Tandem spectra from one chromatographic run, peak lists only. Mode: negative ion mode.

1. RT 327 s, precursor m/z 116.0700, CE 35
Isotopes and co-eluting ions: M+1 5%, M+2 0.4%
strong (>30%): 116.0699
weak (<5%): 59.0122 59.9836 60.9914 72.0436 72.9680 73.0277 74.0230 98.0230

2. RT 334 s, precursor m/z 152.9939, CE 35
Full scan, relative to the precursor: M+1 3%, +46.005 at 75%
strong (>30%): 80.9729 84.9515 92.0680 109.0390 111.0184 121.0383
medium (5-30%): 62.9626 66.0014

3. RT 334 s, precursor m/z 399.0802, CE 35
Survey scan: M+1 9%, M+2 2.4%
strong (>30%): 199.0359
medium (5-30%): 62.9625
weak (<5%): 89.0229 166.0526 199.0087

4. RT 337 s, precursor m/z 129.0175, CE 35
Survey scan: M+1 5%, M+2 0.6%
strong (>30%): 57.0330 67.0173
medium (5-30%): 55.0175 58.9923 68.9942 85.0278 129.0178
weak (<5%): 58.0365 68.0695 71.0125 83.0121

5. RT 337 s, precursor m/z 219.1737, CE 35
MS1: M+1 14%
strong (>30%): 219.1739
weak (<5%): 219.0909 219.1160 219.2687

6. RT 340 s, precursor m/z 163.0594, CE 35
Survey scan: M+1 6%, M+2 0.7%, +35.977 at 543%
strong (>30%): 71.0122 101.0226 113.0227 163.0595
medium (5-30%): 59.0122 73.0277 83.0121 85.0278 89.0229 131.0329
weak (<5%): 57.0329 96.9645 97.0274 125.0227

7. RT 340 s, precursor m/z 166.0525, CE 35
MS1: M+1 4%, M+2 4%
strong (>30%): 79.9556 166.0525
weak (<5%): 68.9941 80.9634 122.9658

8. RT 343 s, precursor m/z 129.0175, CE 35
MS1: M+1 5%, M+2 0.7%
strong (>30%): 88.0387
medium (5-30%): 70.0283 87.0435 102.0176
weak (<5%): 59.0123 67.0172 69.0329 72.0076 74.0723 84.0075 126.1512

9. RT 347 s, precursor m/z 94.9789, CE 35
strong (>30%): 76.9683 94.9788

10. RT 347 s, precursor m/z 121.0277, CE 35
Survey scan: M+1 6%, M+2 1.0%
strong (>30%): 121.0277
medium (5-30%): 93.0328 94.9912
weak (<5%): 61.9799 65.0338 79.9556

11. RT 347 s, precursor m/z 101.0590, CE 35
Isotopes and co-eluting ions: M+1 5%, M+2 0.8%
strong (>30%): 56.9942 60.9915 101.0590
weak (<5%): 73.0278 99.0410

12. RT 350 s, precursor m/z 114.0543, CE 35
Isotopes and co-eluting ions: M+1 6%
strong (>30%): 114.0543
weak (<5%): 66.0333 71.0121 86.0230

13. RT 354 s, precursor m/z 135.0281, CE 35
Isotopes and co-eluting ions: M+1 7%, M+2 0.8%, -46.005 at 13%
strong (>30%): 75.0071 135.0280
medium (5-30%): 72.9914 117.0175
weak (<5%): 59.0122 71.0122 76.0104 89.0228

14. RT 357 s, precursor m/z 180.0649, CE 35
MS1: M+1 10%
strong (>30%): 72.0074 119.0484 163.0382 180.0648
medium (5-30%): 93.0328
weak (<5%): 74.0229 106.0403 107.0480 108.0197 120.0514 134.0592 162.0540 164.0413

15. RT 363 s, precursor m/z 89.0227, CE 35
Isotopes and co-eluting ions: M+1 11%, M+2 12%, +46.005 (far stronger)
strong (>30%): 89.0227
weak (<5%): 59.0122 71.0122 72.9912 73.0098

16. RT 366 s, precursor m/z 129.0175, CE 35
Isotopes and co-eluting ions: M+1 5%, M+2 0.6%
strong (>30%): 57.0330 58.9923 67.0173 68.9941 85.0278
medium (5-30%): 71.0120 83.0121 129.0175
weak (<5%): 68.0205 73.0279 81.9370 90.9088 106.0308

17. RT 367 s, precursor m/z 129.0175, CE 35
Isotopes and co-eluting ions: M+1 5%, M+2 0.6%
strong (>30%): 70.0281 88.0387 114.0180
medium (5-30%): 72.9916 85.0278 86.0231 87.0435
weak (<5%): 113.0226

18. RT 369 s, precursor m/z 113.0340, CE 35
strong (>30%): 68.9941
medium (5-30%): 66.0332 69.0329 71.0122 85.0277 86.0230

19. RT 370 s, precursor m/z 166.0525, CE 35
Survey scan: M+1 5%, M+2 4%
strong (>30%): 79.9556 166.0525
medium (5-30%): 68.9941
weak (<5%): 80.9634 124.0055 124.0132

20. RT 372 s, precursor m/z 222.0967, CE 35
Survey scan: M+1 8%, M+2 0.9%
strong (>30%): 60.9915 73.0278 101.0226
medium (5-30%): 57.0330 59.0123 59.9837 71.0122 83.0121 87.0070 130.0491

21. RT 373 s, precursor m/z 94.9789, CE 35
strong (>30%): 76.9683 94.9788

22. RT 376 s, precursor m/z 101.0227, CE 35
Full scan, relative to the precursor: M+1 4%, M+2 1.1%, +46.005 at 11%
strong (>30%): 56.9942 60.9915
medium (5-30%): 57.0330 71.0123 73.0279 83.0119
weak (<5%): 99.0409

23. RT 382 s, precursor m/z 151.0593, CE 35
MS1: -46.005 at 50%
strong (>30%): 78.9572 91.2435 122.0353
medium (5-30%): 64.8197

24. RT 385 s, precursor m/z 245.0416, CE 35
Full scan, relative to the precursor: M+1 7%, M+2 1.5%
strong (>30%): 78.9573 152.9940 171.0045 245.0415
weak (<5%): 60.9916 96.9678

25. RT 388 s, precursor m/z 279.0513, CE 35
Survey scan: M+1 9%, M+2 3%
strong (>30%): 99.0070 161.0244 279.0513
medium (5-30%): 61.0086 101.0033
weak (<5%): 71.0120 135.0280 143.0137 201.0194 219.0304

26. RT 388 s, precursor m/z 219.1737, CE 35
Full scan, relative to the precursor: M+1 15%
strong (>30%): 219.1739
weak (<5%): 60.9915 135.0281

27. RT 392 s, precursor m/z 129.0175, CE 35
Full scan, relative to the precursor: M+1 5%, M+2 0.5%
strong (>30%): 57.0330 58.9923 67.0173 68.9941 85.0278
medium (5-30%): 71.0122 83.0120 129.0174
weak (<5%): 55.0173 86.0310 99.0072

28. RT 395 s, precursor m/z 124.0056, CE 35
strong (>30%): 79.9554 124.0056
medium (5-30%): 57.0148 59.9308

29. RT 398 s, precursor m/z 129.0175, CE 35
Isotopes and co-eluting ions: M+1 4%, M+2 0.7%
strong (>30%): 74.0230 87.0437 87.0549 88.0389
medium (5-30%): 57.0602 61.9641 70.0559

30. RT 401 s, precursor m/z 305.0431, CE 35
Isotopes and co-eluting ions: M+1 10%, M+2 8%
strong (>30%): 94.9233 143.0443
medium (5-30%): 74.0231 92.9262 128.0336 160.0060 174.0756
weak (<5%): 55.9837 86.0230 99.0544 134.9131 280.1696

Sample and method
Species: Mus musculus
Instrument: Thermo Q Exactive Orbitrap
Time: embryonic day 12
Genotype: wild type dam
Health: normal pregnancy (euglycemic)
Material: fetal brain
Treatment: 13C-glucose infusion of dam for 3 hours
Sample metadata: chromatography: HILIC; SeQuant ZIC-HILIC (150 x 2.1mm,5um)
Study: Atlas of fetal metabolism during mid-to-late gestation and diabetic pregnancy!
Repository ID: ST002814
